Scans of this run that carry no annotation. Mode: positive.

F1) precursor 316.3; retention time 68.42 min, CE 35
270.4 <100> | 300.2 <62> | 282.2 <17> | 122.0 <10>

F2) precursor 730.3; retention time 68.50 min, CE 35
712.0 <100> | 396.7 <39> | 711.4 <35> | 284.9 <16> | 316.3 <12> | 694.2 <5>

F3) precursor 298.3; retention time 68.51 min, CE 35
281.2 <100> | 264.2 <24>

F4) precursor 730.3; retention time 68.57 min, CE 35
712.0 <100> | 396.8 <23> | 396.1 <14> | 284.9 <12> | 712.7 <6> | 467.3 <5> | 715.9 <5> | 642.7 <4>

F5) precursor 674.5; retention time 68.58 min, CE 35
656.1 <100> | 316.2 <78> | 656.7 <31> | 610.0 <21> | 583.4 <18> | 280.4 <17> | 612.3 <14> | 359.4 <13> | 626.4 <13> | 527.9 <13>
613.2 <12> | 298.3 <11> | 640.2 <11> | 616.3 <10> | 350.4 <9> | 585.3 <8> | 435.3 <8> | 558.2 <8> | 447.3 <7> | 532.4 <7>
525.0 <6> | 600.5 <5> | 629.1 <5> | 638.4 <5> | 547.4 <5>

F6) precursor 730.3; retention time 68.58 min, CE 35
713.2 <100> | 711.9 <41> | 712.5 <21> | 397.1 <21> | 695.0 <20> | 414.6 <16> | 609.3 <11> | 316.2 <11> | 284.8 <10> | 398.0 <9>
628.4 <8> | 685.4 <7> | 625.2 <6> | 317.1 <6> | 702.3 <6> | 298.2 <6> | 286.0 <6> | 673.5 <5> | 298.9 <5> | 445.4 <5>
294.0 <5> | 615.4 <5> | 602.6 <5> | 227.1 <4> | 699.4 <4>

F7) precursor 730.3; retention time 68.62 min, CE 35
711.9 <100> | 396.4 <21> | 397.1 <16> | 285.0 <16> | 693.6 <6> | 275.2 <5> | 316.3 <4> | 630.1 <4>

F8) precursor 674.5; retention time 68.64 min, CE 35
656.1 <100> | 316.2 <86> | 298.2 <29> | 638.0 <27> | 359.4 <18> | 658.3 <18> | 323.1 <17> | 381.3 <16> | 590.3 <16> | 524.6 <12>
620.8 <11> | 357.4 <10> | 294.2 <10> | 594.3 <10> | 296.4 <9> | 624.8 <9> | 565.5 <9> | 630.2 <8> | 544.2 <8> | 280.5 <7>
483.9 <5> | 639.4 <5> | 481.1 <5> | 459.0 <5> | 584.0 <4> | 531.2 <4>

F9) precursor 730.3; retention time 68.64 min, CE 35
713.2 <100> | 712.2 <80> | 316.1 <27> | 694.9 <18> | 396.8 <18> | 687.0 <18> | 397.6 <16> | 285.1 <10> | 286.0 <8> | 633.8 <7>
550.9 <7> | 603.3 <6> | 629.5 <6> | 643.3 <6> | 307.0 <6> | 339.1 <5> | 559.6 <5> | 572.8 <5> | 670.0 <5> | 453.6 <4>
317.6 <4>

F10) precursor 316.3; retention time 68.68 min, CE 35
298.1 <100> | 280.2 <39> | 263.3 <16>

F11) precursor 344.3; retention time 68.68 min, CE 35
326.3 <100> | 308.3 <38>

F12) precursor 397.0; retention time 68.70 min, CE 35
379.3 <100> | 276.2 <50> | 378.2 <37> | 285.0 <28> | 307.1 <18> | 277.3 <12> | 194.9 <8> | 339.2 <7> | 350.3 <6> | 380.8 <5>
131.1 <5> | 237.1 <5> | 325.0 <5> | 311.3 <4>

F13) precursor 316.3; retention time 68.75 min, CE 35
298.1 <100> | 280.2 <41> | 263.2 <16>

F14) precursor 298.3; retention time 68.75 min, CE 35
280.2 <100> | 263.3 <38>

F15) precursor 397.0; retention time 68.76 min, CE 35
379.3 <100> | 378.3 <37> | 285.0 <20> | 276.4 <16> | 307.0 <15> | 176.9 <5> | 309.2 <5> | 298.3 <5> | 339.2 <5> | 353.2 <4>

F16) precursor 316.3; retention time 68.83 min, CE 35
298.1 <100> | 280.2 <39> | 263.3 <14>

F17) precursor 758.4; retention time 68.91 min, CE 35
344.3 <100> | 326.3 <7> | 308.3 <4>

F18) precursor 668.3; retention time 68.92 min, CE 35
344.3 <100> | 650.2 <8> | 326.4 <8>

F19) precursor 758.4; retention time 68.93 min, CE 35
344.3 <100> | 345.4 <61>

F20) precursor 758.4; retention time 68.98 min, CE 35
344.3 <100> | 308.2 <5> | 326.3 <5>

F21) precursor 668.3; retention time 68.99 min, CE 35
344.3 <100>

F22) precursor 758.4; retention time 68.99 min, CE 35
344.2 <100> | 345.3 <50> | 308.4 <6> | 326.3 <5>

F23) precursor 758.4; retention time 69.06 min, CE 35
344.3 <100> | 326.3 <6> | 308.4 <4>

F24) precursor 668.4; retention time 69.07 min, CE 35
344.3 <100> | 308.3 <8> | 326.4 <5>

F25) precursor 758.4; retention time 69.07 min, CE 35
344.3 <100> | 345.4 <59> | 327.3 <5> | 308.4 <5>

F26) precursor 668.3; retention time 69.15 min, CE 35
344.4 <100> | 345.3 <62> | 659.8 <16> | 326.6 <8> | 623.5 <7> | 427.6 <6> | 650.5 <6> | 481.3 <5> | 591.3 <5> | 504.4 <4>

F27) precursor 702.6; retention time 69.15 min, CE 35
344.3 <100> | 684.3 <36> | 675.2 <9> | 326.4 <9> | 309.2 <8> | 522.3 <7> | 205.2 <7> | 666.4 <7> | 308.2 <6> | 641.3 <6>
358.9 <5> | 371.1 <5> | 591.3 <5> | 669.9 <4> | 667.2 <4>

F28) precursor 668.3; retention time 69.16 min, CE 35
344.2 <100> | 345.5 <12> | 308.6 <8> | 379.5 <6> | 634.3 <5> | 392.0 <5> | 326.4 <5> | 660.8 <4>

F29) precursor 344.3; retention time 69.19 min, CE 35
326.3 <100> | 308.3 <41>

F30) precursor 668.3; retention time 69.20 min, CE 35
344.3 <100> | 345.4 <90> | 633.1 <12> | 393.1 <11> | 479.1 <10> | 660.0 <10> | 388.1 <10> | 641.1 <9> | 243.8 <8> | 309.2 <8>
549.7 <8> | 251.1 <7> | 543.0 <7> | 377.5 <7> | 255.2 <6> | 639.2 <6> | 623.4 <6> | 652.3 <6> | 327.5 <6> | 609.4 <5>
595.3 <4> | 326.5 <4>

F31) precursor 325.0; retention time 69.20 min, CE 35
268.1 <100> | 269.2 <18> | 129.0 <7>

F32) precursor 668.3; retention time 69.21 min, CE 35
344.4 <100> | 652.2 <43> | 609.9 <22> | 346.5 <17> | 539.2 <12> | 355.4 <11> | 522.6 <11> | 596.3 <11> | 565.4 <11> | 612.3 <11>
625.8 <10> | 345.3 <10> | 255.9 <9> | 574.0 <9> | 373.1 <8> | 461.2 <8> | 642.6 <8> | 357.2 <7> | 403.2 <7> | 326.2 <6>
653.5 <6> | 435.6 <6> | 291.2 <6> | 224.1 <5> | 328.5 <4> | 264.8 <4> | 353.1 <4>

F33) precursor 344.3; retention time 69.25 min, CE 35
326.3 <100> | 308.3 <42>

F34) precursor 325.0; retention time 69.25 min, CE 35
268.1 <100> | 269.2 <18> | 129.0 <9> | 160.9 <6> | 234.9 <5> | 307.2 <5> | 306.1 <4>

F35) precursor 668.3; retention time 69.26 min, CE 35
345.4 <100> | 651.3 <36> | 344.3 <24> | 291.4 <19> | 633.8 <19> | 550.8 <14> | 326.2 <9> | 436.2 <9> | 579.3 <9> | 652.5 <9>
404.4 <8> | 575.9 <7> | 595.0 <7> | 608.8 <6> | 313.2 <6> | 555.5 <5> | 583.4 <5> | 581.2 <4> | 589.5 <4> | 395.2 <4>

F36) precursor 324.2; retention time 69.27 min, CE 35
268.1 <100> | 306.2 <5>

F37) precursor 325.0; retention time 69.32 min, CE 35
268.1 <100> | 269.2 <17> | 129.0 <10> | 235.0 <7> | 160.9 <6> | 307.3 <5>

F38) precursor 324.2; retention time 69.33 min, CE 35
268.1 <100>

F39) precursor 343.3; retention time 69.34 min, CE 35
325.2 <100>

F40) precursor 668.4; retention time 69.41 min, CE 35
344.4 <100> | 635.5 <39> | 650.6 <31> | 326.5 <20> | 589.2 <12> | 295.4 <10> | 607.4 <9> | 537.8 <8> | 340.0 <7> | 594.1 <7>
623.0 <6> | 611.4 <6> | 614.0 <6> | 579.8 <6> | 605.2 <6> | 578.3 <5> | 281.6 <5> | 358.6 <5> | 476.9 <5> | 290.0 <5>
434.5 <5> | 554.6 <5> | 633.2 <5>

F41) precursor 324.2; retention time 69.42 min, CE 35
268.1 <100>

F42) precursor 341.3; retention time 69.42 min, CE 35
325.2 <100> | 324.6 <9> | 307.2 <4>

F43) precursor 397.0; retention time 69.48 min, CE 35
379.2 <100> | 378.2 <50> | 307.0 <38> | 285.0 <25> | 194.9 <19> | 323.2 <11> | 351.0 <9> | 298.5 <8> | 361.1 <7> | 337.1 <6>
380.3 <5> | 309.1 <5> | 177.1 <5> | 281.2 <5> | 113.1 <4> | 237.3 <4> | 241.0 <4> | 303.1 <4>

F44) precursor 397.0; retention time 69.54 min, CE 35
379.4 <100> | 378.3 <65> | 285.0 <49> | 307.0 <25> | 194.9 <13> | 339.1 <10> | 351.3 <10> | 298.5 <9> | 325.4 <7> | 353.5 <7>
209.1 <7> | 297.3 <7> | 269.1 <6> | 331.6 <6> | 361.3 <6> | 337.2 <5> | 303.5 <5> | 241.5 <5> | 355.3 <4> | 309.3 <4>

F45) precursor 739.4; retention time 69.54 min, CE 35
269.1 <100> | 415.2 <93> | 251.1 <85> | 721.2 <64> | 287.2 <60> | 377.4 <58> | 595.2 <56> | 395.3 <42> | 331.4 <35> | 334.9 <33>
552.3 <31> | 237.3 <30> | 371.4 <28> | 293.4 <28> | 360.9 <23> | 349.4 <21> | 541.4 <20> | 511.2 <20> | 656.9 <19> | 576.6 <19>
431.6 <19> | 403.3 <18> | 275.3 <18> | 455.1 <17> | 658.8 <17> | 315.3 <16> | 319.2 <16> | 306.9 <16>

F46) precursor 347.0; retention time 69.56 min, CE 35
256.9 <100> | 184.8 <100> | 328.2 <64> | 310.3 <28> | 329.3 <25> | 257.8 <24> | 217.0 <9> | 273.7 <9> | 169.0 <7> | 311.5 <6>
240.9 <6> | 285.1 <5> | 315.2 <4> | 303.5 <4>

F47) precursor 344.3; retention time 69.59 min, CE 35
326.2 <100> | 308.3 <40>

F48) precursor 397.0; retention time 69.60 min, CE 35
379.4 <100> | 378.3 <66> | 284.9 <40> | 307.0 <27> | 361.2 <12> | 195.0 <8> | 351.3 <6>

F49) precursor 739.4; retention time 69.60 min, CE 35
269.1 <100> | 449.2 <54> | 287.1 <37> | 395.3 <34> | 721.0 <32> | 693.4 <26> | 415.4 <25> | 541.5 <24> | 595.5 <24> | 577.2 <23>
721.9 <21> | 703.2 <20> | 251.2 <20> | 649.1 <16> | 684.5 <16> | 413.3 <16> | 692.4 <15> | 521.2 <15> | 431.3 <15> | 491.3 <13>
657.4 <13> | 559.2 <13> | 679.6 <13> | 241.4 <12> | 447.0 <12> | 570.6 <12> | 707.6 <11> | 391.2 <9>

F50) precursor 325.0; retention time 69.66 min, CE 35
268.1 <100> | 269.1 <18> | 129.0 <9> | 235.0 <6> | 307.2 <4> | 160.9 <4>

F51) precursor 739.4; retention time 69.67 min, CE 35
595.2 <100> | 269.1 <61> | 251.2 <58> | 415.2 <56> | 721.7 <46> | 395.2 <32> | 287.1 <31> | 329.1 <27> | 720.6 <27> | 583.4 <25>
397.1 <25> | 449.3 <23> | 377.3 <23> | 679.3 <23> | 312.0 <21> | 283.0 <21> | 651.5 <21> | 707.6 <21> | 458.9 <20> | 413.2 <19>
630.1 <18> | 696.9 <18> | 681.0 <17> | 570.3 <17> | 452.8 <17> | 281.2 <17> | 399.5 <17> | 379.4 <16>

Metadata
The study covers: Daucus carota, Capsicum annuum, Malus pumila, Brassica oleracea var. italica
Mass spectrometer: LTQ-FT (Thermo Fisher Scientific)
Run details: tissue: peeled bulb; organism: Allium cepa; isolate: KDRI2022_SE62_KP012
Title: LC-MS analysis of 15 vegetables and fruits
Repository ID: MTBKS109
